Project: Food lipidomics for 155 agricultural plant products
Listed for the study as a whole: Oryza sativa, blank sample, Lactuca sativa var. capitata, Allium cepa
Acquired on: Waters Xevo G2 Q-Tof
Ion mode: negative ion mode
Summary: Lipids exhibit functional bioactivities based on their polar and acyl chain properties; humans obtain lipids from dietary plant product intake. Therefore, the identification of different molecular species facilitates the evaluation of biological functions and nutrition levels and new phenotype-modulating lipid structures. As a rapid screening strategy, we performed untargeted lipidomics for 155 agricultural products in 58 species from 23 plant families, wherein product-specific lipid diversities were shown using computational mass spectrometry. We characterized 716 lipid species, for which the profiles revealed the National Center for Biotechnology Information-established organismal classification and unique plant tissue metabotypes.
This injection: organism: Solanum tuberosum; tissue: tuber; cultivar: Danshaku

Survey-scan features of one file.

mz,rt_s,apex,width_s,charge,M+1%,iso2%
134.035,291,1.7e2,2,-,-,-
197.808,291,3.7e2,4,-,-,-
1036.676,291,3.0e2,1,-,-,-
757.543,291,1.4e2,2,-,-,-
121.044,291,1.1e2,2,-,-,-
758.461,291,2.1e2,2,-,-,-
1035.670,291,1.6e2,2,-,-,-
822.562,291,1.5e2,1,-,-,-
849.584,291,1.2e2,1,-,-,-
857.603,292,2.9e2,2,-,-,-
856.597,292,2.8e2,3,-,-,-
1008.638,292,2.5e2,1,-,-,-
1018.667,292,4.2e2,3,-,-,-
243.901,292,2.0e2,2,-,-,-
756.558,292,2.8e2,4,-,-,-
122.032,292,2.5e2,1,-,-,-
148.053,292,1.8e2,6,-,-,-
263.885,292,1.1e2,2,-,-,-
159.979,293,2.0e2,4,-,-,-
816.531,293,1.2e2,2,-,-,-
320.717,293,4.3e2,7,-,-,-
101.936,293,2.2e2,3,-,-,-
673.469,293,1.8e2,3,-,-,-
734.462,293,2.1e2,3,-,-,-
146.964,293,1.9e2,1,-,-,-
257.816,293,1.7e2,2,-,-,-
745.561,293,1.5e2,1,-,-,-
195.813,294,4.5e2,4,-,-,-
771.389,294,1.1e2,2,-,-,-
857.601,294,1.5e2,3,-,-,-
826.558,294,3.9e2,2,-,-,-
756.441,294,2.3e2,2,-,-,-
182.841,294,2.0e2,3,-,-,-
694.453,295,3.6e2,2,-,-,-
856.609,295,3.8e2,2,-,-,-
106.041,295,2.0e2,3,-,-,-
817.556,295,1.7e2,3,-,-,-
116.930,295,1.3e2,2,-,-,-
744.553,295,2.2e2,2,-,-,-
162.839,295,1.6e2,4,-,-,-
124.050,295,1.2e2,2,-,-,-
116.028,295,1.0e2,2,-,-,-
803.567,295,2.9e2,2,-,-,-
130.038,295,1.9e2,1,-,-,-
134.893,296,1.6e2,2,-,-,-
322.717,296,3.9e2,5,-,-,-
847.575,296,3.8e2,1,-,-,-
144.926,296,2.0e2,2,-,-,-
714.506,296,1.7e2,2,-,-,-
195.808,296,3.4e2,3,-,-,-
257.821,296,1.6e2,4,-,-,-
824.537,296,2.5e2,3,-,-,-
1260.728,297,2.6e2,2,-,-,-
142.883,297,2.3e2,4,-,-,-
261.887,297,1.4e2,2,-,-,-
819.546,297,1.3e2,3,-,-,-
136.050,297,4.4e2,2,-,-,-
802.546,297,3.4e2,1,-,-,-
815.549,297,3.0e2,2,-,-,-
122.037,297,2.6e2,3,-,-,-
134.897,297,1.9e2,4,-,-,-
780.447,298,2.6e2,2,-,-,-
199.803,298,2.2e2,5,-,-,-
106.043,298,1.4e2,2,-,-,-
146.881,298,1.2e2,2,-,-,-
120.056,298,2.6e2,1,-,-,-
195.812,298,2.4e2,2,-,-,-
857.610,298,1.4e2,3,-,-,-
669.453,298,4.1e2,5,-,-,-
111.008,298,1.1e2,4,-,-,-
137.035,298,1.0e2,2,-,-,-
219.848,299,3.1e2,2,-,-,-
848.572,299,2.2e2,1,-,-,-
814.557,299,4.8e2,2,-,-,-
109.044,299,3.4e2,2,-,-,-
137.008,299,3.3e2,2,-,-,-
99.927,299,9.8e1,2,-,-,-
221.843,299,2.6e2,4,-,-,-
257.818,299,1.8e2,3,-,-,-
792.539,299,1.4e2,1,-,-,-
318.717,299,1.1e2,2,-,-,-
320.721,300,2.3e2,2,-,-,-
107.023,300,1.5e2,1,-,-,-
802.556,300,3.4e2,3,-,-,-
142.881,300,2.8e2,4,-,-,-
670.433,300,1.2e2,2,-,-,-
116.929,300,2.0e2,2,-,-,-
200.857,300,1.5e2,2,-,-,-
187.942,300,1.1e2,2,-,-,-
322.716,301,4.9e2,4,-,-,-
142.884,301,4.4e2,2,-,-,-
219.844,301,4.2e2,2,-,-,-
996.703,301,2.2e2,2,-,-,-
159.976,301,1.5e2,3,-,-,-
221.844,301,4.0e2,2,-,-,-
134.039,301,4.4e2,2,-,-,-
756.439,301,2.7e2,4,-,-,-
144.878,302,3.4e2,2,-,-,-
874.645,302,2.9e2,2,-,-,-
803.570,302,1.6e2,6,-,-,-
101.933,302,3.2e2,1,-,-,-
134.893,302,1.5e2,4,-,-,-
826.556,302,2.4e2,3,-,-,-
107.030,302,2.2e2,2,-,-,-
891.646,302,3.5e2,3,-,-,-
136.052,302,1.6e2,3,-,-,-
121.039,302,1.6e2,2,-,-,-
734.441,302,1.3e2,3,-,-,-
694.446,303,3.5e2,1,-,-,-
826.541,303,1.9e2,2,-,-,-
139.005,303,1.7e2,3,-,-,-
159.973,303,1.4e2,2,-,-,-
148.046,303,1.2e2,3,-,-,-
673.470,303,2.7e2,1,-,-,-
299.198,303,2.2e2,5,-,-,-
833.563,303,3.2e2,2,-,-,-
828.547,303,3.0e2,2,-,-,-
782.569,303,2.1e2,5,-,-,-
871.500,304,4.3e2,1,-,-,-
199.807,304,3.8e2,3,-,-,-
828.668,304,2.6e2,2,-,-,-
839.557,304,2.5e2,2,-,-,-
696.469,304,5.0e2,1,-,-,-
802.553,304,3.5e2,1,-,-,-
854.596,304,3.2e2,2,-,-,-
858.614,304,2.2e2,1,-,-,-
699.502,304,3.0e2,2,-,-,-
318.717,304,1.2e2,2,-,-,-
838.557,304,4.3e2,3,-,-,-
833.579,304,2.9e2,3,-,-,-
221.844,304,2.6e2,1,-,-,-
834.555,304,1.3e2,2,-,-,-
177.901,304,1.1e2,3,-,-,-
691.434,305,4.5e2,2,-,-,-
856.549,305,3.4e2,2,-,-,-
870.493,305,3.4e2,6,-,-,-
169.880,305,2.0e2,1,-,-,-
255.825,305,3.5e2,2,-,-,-
320.718,305,2.7e2,3,-,-,-
820.539,305,1.6e2,2,-,-,-
134.033,305,2.1e2,4,-,-,-
827.566,306,1.7e2,1,-,-,-
847.576,306,2.1e2,2,-,-,-
816.564,306,1.6e2,2,-,-,-
672.475,306,3.2e2,2,-,-,-
855.531,306,2.7e2,2,-,-,-
831.586,306,3.6e2,3,-,-,-
890.523,306,2.5e2,3,-,-,-
833.565,306,1.9e2,3,-,-,-
698.477,306,1.1e2,2,-,-,-
669.456,307,4.4e2,2,-,-,-
159.977,307,2.8e2,2,-,-,-
756.431,307,2.5e2,2,-,-,-
324.717,307,1.9e2,3,-,-,-
219.846,308,3.2e2,6,-,-,-
803.539,308,2.0e2,2,-,-,-
828.524,308,1.8e2,2,-,-,-
672.461,308,3.5e2,2,-,-,-
257.819,308,1.9e2,3,-,-,-
697.479,308,4.2e2,4,-,-,-
797.398,308,2.4e2,2,-,-,-
148.047,308,2.0e2,2,-,-,-
601.523,308,2.0e2,2,-,-,-
670.451,309,2.1e2,5,-,-,-
243.901,309,1.6e2,3,-,-,-
150.070,309,1.6e2,2,-,-,-
116.929,309,1.1e2,2,-,-,-
221.839,309,3.3e2,1,-,-,-
724.536,309,3.1e2,2,-,-,-
843.596,309,2.8e2,2,-,-,-
875.606,309,2.8e2,2,-,-,-
830.584,309,3.0e2,5,-,-,-
144.884,309,4.0e2,2,-,-,-
857.603,309,3.2e2,2,-,-,-
826.550,309,1.7e2,2,-,-,-
771.575,310,4.0e2,2,-,-,-
600.538,310,3.5e2,2,-,-,-
142.882,310,3.2e2,5,-,-,-
847.584,310,2.0e2,2,-,-,-
673.478,310,1.8e2,3,-,-,-
148.051,310,1.6e2,4,-,-,-
842.589,311,3.3e2,3,-,-,-
191.013,311,9.9e1,2,-,-,-
109.038,311,4.7e2,2,-,-,-
861.631,311,2.2e2,3,-,-,-
257.819,311,1.8e2,3,-,-,-
119.024,311,1.7e2,3,-,-,-
696.469,311,4.8e2,11,-,-,-
219.844,311,4.4e2,2,-,-,-
802.560,311,2.7e2,3,-,-,-
231.932,311,1.2e2,2,-,-,-
672.466,312,5.0e2,2,-,-,-
116.930,312,2.3e2,3,-,-,-
324.714,312,1.7e2,3,-,-,-
123.055,312,1.5e2,4,-,-,-
758.460,312,3.0e2,2,-,-,-
159.976,312,1.8e2,6,-,-,-
134.894,312,2.9e2,2,-,-,-
699.499,312,2.6e2,2,-,-,-
694.452,312,3.7e2,5,-,-,-
